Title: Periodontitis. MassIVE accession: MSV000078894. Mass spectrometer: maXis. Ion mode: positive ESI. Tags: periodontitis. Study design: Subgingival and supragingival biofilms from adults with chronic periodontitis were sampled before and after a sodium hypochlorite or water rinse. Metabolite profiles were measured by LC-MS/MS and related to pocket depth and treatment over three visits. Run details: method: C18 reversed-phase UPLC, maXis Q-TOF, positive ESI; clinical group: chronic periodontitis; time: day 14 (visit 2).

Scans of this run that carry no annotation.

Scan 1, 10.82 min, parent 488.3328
<masses>113.1339 157.1049 222.9202 240.9218 280.9108 351.1996 466.8153 485.3451 485.3759 488.3343</masses>
<heights>39 41 37 48 54 37 37 51 48 1000</heights>

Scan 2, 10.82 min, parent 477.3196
<masses>153.0558 305.1783 351.6955 365.1949 475.1028 475.3243 475.4041 477.3215</masses>
<heights>75 15 24 53 28 19 17 1000</heights>

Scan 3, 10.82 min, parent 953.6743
<masses>396.2601 494.5599 495.5628 496.5633 591.4960 616.7343 953.6729</masses>
<heights>58 79 54 65 41 59 1000</heights>

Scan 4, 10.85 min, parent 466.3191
<masses>329.2497 463.1687 463.2692 464.3408 466.3182</masses>
<heights>46 47 65 108 1000</heights>

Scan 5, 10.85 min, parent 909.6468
<masses>478.3221 522.6139 523.6096 909.6472</masses>
<heights>52 35 62 1000</heights>

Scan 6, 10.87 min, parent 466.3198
<masses>172.1100 214.2609 221.1385 237.1095 329.2425 426.1644 463.2521 464.3168 466.3189</masses>
<heights>37 51 50 41 59 62 39 38 1000</heights>

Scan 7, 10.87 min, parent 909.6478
<masses>283.0238 381.3012 522.5994 523.6019 613.2110 745.2808 777.0316 909.6464</masses>
<heights>29 27 24 53 38 25 38 1000</heights>

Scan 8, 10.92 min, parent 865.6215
<masses>134.0956 145.1280 441.8039 477.3185 478.3345 850.1086 861.7623 862.5259 862.8602 865.6208</masses>
<heights>27 22 21 110 19 20 22 22 21 1000</heights>

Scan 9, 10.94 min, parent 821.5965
<masses>184.0807 290.0439 381.3002 494.5807 552.5307 821.5976</masses>
<heights>31 37 44 26 35 1000</heights>

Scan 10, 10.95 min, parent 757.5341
<masses>125.0018 146.9814 184.0751 185.0724 399.2279 441.2386 551.5086 697.4675 755.5721 757.5393</masses>
<heights>60 162 1000 84 58 70 101 49 51 112</heights>

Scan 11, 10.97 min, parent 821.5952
<masses>122.0601 184.0779 264.2652 339.2675 417.1438 474.3521 496.5549 552.5342 553.5372 821.5939</masses>
<heights>28 28 36 25 26 30 26 32 36 1000</heights>

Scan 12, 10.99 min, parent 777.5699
<masses>184.0757 226.9639 383.2152 385.2397 387.2408 391.2803 393.3026 413.2696 460.8265 777.5692</masses>
<heights>82 34 52 36 34 78 53 145 33 1000</heights>

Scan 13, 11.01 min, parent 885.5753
<masses>301.1439 413.2674 414.2711 494.5659 495.3005 495.5700 496.3042 496.5741 497.3096 885.5721</masses>
<heights>28 303 87 426 1000 213 415 28 84 61</heights>

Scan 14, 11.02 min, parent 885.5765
<masses>301.1388 413.2662 414.2702 494.5656 495.3011 495.5704 496.3039 496.5703 497.3040 885.5837</masses>
<heights>41 373 64 549 1000 243 386 60 64 72</heights>

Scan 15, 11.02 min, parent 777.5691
<masses>184.0717 218.1383 385.0921 391.1726 391.2817 393.2986 413.2659 414.2672 599.5069 777.5700</masses>
<heights>93 39 36 48 233 65 45 112 61 1000</heights>

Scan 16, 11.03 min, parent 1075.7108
<masses>413.2675 414.2700 538.5215 567.2064 670.8426 685.4362 686.4356 687.4497 688.4416 1075.7156</masses>
<heights>491 164 53 53 63 1000 468 128 64 168</heights>

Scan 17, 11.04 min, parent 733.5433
<masses>124.9972 184.0738 300.8790 346.8794 391.2784 392.2827 393.2914 393.8594 494.5681 733.5426</masses>
<heights>25 184 31 30 73 83 36 25 22 1000</heights>

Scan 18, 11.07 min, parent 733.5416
<masses>184.0751 185.0768 243.0896 244.1915 268.1266 391.2843 392.2800 393.3095 568.0168 733.5424</masses>
<heights>153 38 34 34 36 64 194 63 35 1000</heights>

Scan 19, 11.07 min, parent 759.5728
<masses>146.9838 184.0742 279.1565 280.1585 391.2833 392.2880 393.2834 494.5482 597.7729 756.5205</masses>
<heights>33 338 36 28 1000 236 63 23 25 34</heights>

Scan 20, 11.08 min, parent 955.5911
<masses>427.2370 443.2594 550.7752 567.4407 702.4094 735.4619 953.5699 953.6404 953.6887 955.5913</masses>
<heights>75 151 61 54 77 74 91 106 69 1000</heights>

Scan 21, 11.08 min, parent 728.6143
<masses>260.1404 280.1607 391.2835 392.2857 393.2892 394.2892 664.7685 685.4417 686.4433 687.4525</masses>
<heights>48 65 1000 284 93 83 65 282 117 76</heights>

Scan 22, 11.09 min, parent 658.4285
<masses>228.1373 246.1537 247.1349 274.1444 292.1525 426.2591 486.2841 598.4120 600.4176 658.4299</masses>
<heights>130 98 117 190 156 114 99 103 109 1000</heights>

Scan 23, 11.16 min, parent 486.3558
<masses>129.9875 140.1403 158.9607 182.0603 222.9133 240.9167 262.1095 323.2240 374.2298 486.3571</masses>
<heights>65 86 65 76 48 54 182 54 228 1000</heights>

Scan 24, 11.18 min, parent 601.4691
<masses>158.9662 208.1714 407.0515 543.3779 598.3745 599.4030 601.4647</masses>
<heights>56 80 75 94 55 57 1000</heights>

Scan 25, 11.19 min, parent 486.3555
<masses>172.1186 195.0541 222.9038 262.1051 280.8999 364.8534 374.2250 381.2925 388.2399 486.3555</masses>
<heights>58 60 61 116 65 56 139 82 56 1000</heights>

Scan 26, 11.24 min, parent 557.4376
<masses>161.8130 164.1130 288.9143 326.9038 356.8113 376.8871 486.3715 554.3545 554.8769 557.4374</masses>
<heights>44 42 30 28 39 40 39 33 49 1000</heights>

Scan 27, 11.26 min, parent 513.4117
<masses>158.9694 381.2928 473.1071 510.3416 511.3410 511.5733 513.4124</masses>
<heights>52 34 101 102 42 62 1000</heights>

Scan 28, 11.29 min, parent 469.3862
<masses>116.0524 172.1149 250.2485 265.9646 466.3271 466.5308 469.3860</masses>
<heights>74 63 55 60 40 61 1000</heights>

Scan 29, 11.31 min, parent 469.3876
<masses>116.0533 129.9929 172.1157 265.9697 348.1051 466.3233 466.5266 466.8319 467.5335 469.3876</masses>
<heights>58 17 50 30 26 21 30 20 17 1000</heights>

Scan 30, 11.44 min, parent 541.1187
<masses>200.9599 362.8419 538.4045 539.3290 541.1218</masses>
<heights>58 47 89 53 1000</heights>

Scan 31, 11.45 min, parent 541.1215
<masses>94.0678 162.9369 322.8720 537.3644 539.3481 539.6033 541.1198</masses>
<heights>62 36 38 43 44 35 1000</heights>

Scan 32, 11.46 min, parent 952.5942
<masses>226.9591 268.0405 691.0714 884.6039 885.6094 886.6195 887.6164 906.5941 907.5989 952.5980</masses>
<heights>86 45 54 1000 427 170 59 143 59 248</heights>

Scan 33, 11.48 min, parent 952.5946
<masses>548.8206 696.5182 726.5301 884.6084 885.6072 886.6109 887.6270 906.5930 907.5936 952.5928</masses>
<heights>39 39 63 1000 645 150 60 86 62 163</heights>

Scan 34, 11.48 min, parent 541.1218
<masses>538.4136 539.2933 541.1196</masses>
<heights>36 36 1000</heights>

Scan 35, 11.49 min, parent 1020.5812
<masses>522.5841 685.4229 884.6019 885.6127 885.7224 886.6155 887.6088 974.5916 975.5782 976.5713</masses>
<heights>60 61 1000 377 36 179 57 56 43 41</heights>

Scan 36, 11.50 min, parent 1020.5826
<masses>522.6098 884.6074 884.7344 885.6044 886.6114 906.6086 907.5663 952.5933 974.5705 976.5634</masses>
<heights>47 1000 52 601 103 35 48 54 108 54</heights>

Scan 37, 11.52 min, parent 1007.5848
<masses>355.1723 441.3089 884.6013 939.5952 940.6017 941.6036 942.6111 1005.2022 1005.2491 1007.5846</masses>
<heights>98 91 102 1000 905 334 101 101 124 289</heights>

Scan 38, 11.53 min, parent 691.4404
<masses>251.0930 308.3014 325.1667 519.2917 552.5337 553.5386 631.4096 689.4754 689.5251 691.4373</masses>
<heights>467 142 144 154 433 178 199 242 232 1000</heights>

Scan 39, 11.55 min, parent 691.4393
<masses>205.0849 233.0813 251.0924 519.2920 552.5327 553.5372 631.4257 688.4692 689.4946 691.4414</masses>
<heights>139 145 533 152 447 226 192 145 196 1000</heights>

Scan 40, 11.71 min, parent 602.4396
<masses>161.0592 179.0697 197.0887 207.0701 225.0777 433.2562 493.2805 545.3838 600.4306 602.4422</masses>
<heights>766 355 312 324 1000 574 473 625 648 801</heights>

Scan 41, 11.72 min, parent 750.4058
<masses>184.0736 482.8115 580.8561 693.3466 695.3445 709.3793 710.3825 711.3755 712.3852 713.3745</masses>
<heights>48 42 44 107 49 1000 329 528 204 70</heights>

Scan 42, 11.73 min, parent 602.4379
<masses>161.0650 179.0687 207.0664 225.0728 321.1267 381.1539 490.3133 545.3802 600.4417 602.4412</masses>
<heights>426 377 694 1000 377 443 459 787 765 841</heights>

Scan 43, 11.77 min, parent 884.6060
<masses>494.5632 495.5599 518.2897 522.6111 616.1945 642.7166 837.0828 881.6112 882.6336 884.6020</masses>
<heights>313 106 106 123 99 106 97 99 118 1000</heights>

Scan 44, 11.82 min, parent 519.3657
<masses>141.1623 160.1081 270.3184 295.1214 385.1944 407.2391 408.2539 516.0624 517.3716 519.3674</masses>
<heights>43 37 192 71 35 77 40 38 84 1000</heights>

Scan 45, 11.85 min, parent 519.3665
<masses>270.3118 271.3141 322.8763 381.3008 407.2401 449.3594 517.3715 517.4960 519.3663</masses>
<heights>29 14 19 18 34 21 44 19 1000</heights>

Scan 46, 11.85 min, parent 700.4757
<masses>184.0756 256.1293 274.1436 284.1312 320.1543 430.9204 431.9274 528.3321 640.4618 700.4749</masses>
<heights>179 124 220 141 137 128 165 295 139 1000</heights>

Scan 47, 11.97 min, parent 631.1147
<masses>158.9643 226.9533 362.9272 430.8967 430.9256 498.8001 521.3069 563.4714 628.4915 631.1142</masses>
<heights>142 122 60 47 49 47 55 53 53 1000</heights>

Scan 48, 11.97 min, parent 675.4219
<masses>184.0824 226.9560 403.2708 461.2513 605.4061 636.7889 640.9333 672.9415 673.5130 675.4294</masses>
<heights>31 48 32 34 22 31 29 23 34 1000</heights>

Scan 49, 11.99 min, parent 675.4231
<masses>158.9666 184.0768 263.1235 419.1817 494.5617 541.3531 541.4464 672.4507 673.2503 675.4239</masses>
<heights>25 16 18 37 18 16 13 15 18 1000</heights>

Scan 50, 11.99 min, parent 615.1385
<masses>355.0681 356.0688 357.0638 358.0721 402.9724 502.3115 546.8094 579.3290 613.1797 615.1396</masses>
<heights>75 103 168 162 82 73 82 75 74 1000</heights>

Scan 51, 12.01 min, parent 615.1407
<masses>158.9646 226.9642 239.0942 266.9882 285.0106 322.8657 358.0637 402.9976 502.3149 615.1370</masses>
<heights>64 49 57 63 61 52 58 60 62 1000</heights>

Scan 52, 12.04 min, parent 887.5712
<masses>365.1086 494.5627 495.5568 631.3227 632.3255 659.3660 684.2341 884.6084 885.5975 887.5668</masses>
<heights>105 332 232 238 108 163 73 557 245 1000</heights>

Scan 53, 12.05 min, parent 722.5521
<masses>158.9695 184.0731 353.2193 446.8127 685.4377 686.4301 720.5151 720.5815 722.5529</masses>
<heights>105 103 44 69 252 98 81 65 1000</heights>

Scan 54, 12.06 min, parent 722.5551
<masses>184.0756 353.2249 494.5791 497.2875 542.4676 542.5403 685.4246 686.4583 720.5176 722.5549</masses>
<heights>20 28 27 20 31 20 41 24 34 1000</heights>

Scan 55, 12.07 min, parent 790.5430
<masses>184.0765 605.3827 702.2732 721.5681 722.5507 723.5613 724.5601 725.5671 788.5641 790.5412</masses>
<heights>82 72 56 52 1000 592 105 65 54 61</heights>

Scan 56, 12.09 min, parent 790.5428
<masses>198.9762 226.9487 722.5528 723.5566 724.4868 724.5603 725.6191 744.5452 752.5219 787.5264</masses>
<heights>54 50 1000 468 52 206 81 68 54 54</heights>

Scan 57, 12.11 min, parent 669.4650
<masses>158.9651 265.9710 283.2587 311.2928 312.2859 490.8149 566.2778 666.5435 667.6522 669.4650</masses>
<heights>102 120 103 97 93 86 86 99 86 1000</heights>

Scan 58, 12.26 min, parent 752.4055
<masses>685.4360 686.7591 693.3441 709.3815 709.5133 710.3824 711.3784 712.3862 712.4579 713.3765</masses>
<heights>101 86 90 1000 91 858 687 318 82 136</heights>

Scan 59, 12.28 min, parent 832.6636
<masses>158.9617 329.2329 494.5653 588.8107 693.9430 702.4241 777.5799 830.0571 831.1115 832.6589</masses>
<heights>37 32 59 32 32 34 34 53 37 1000</heights>

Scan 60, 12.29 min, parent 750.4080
<masses>226.9569 293.1663 653.3214 674.1940 709.3763 710.3887 711.3768 712.3825 735.2557 750.4157</masses>
<heights>56 56 70 60 1000 353 462 173 59 72</heights>
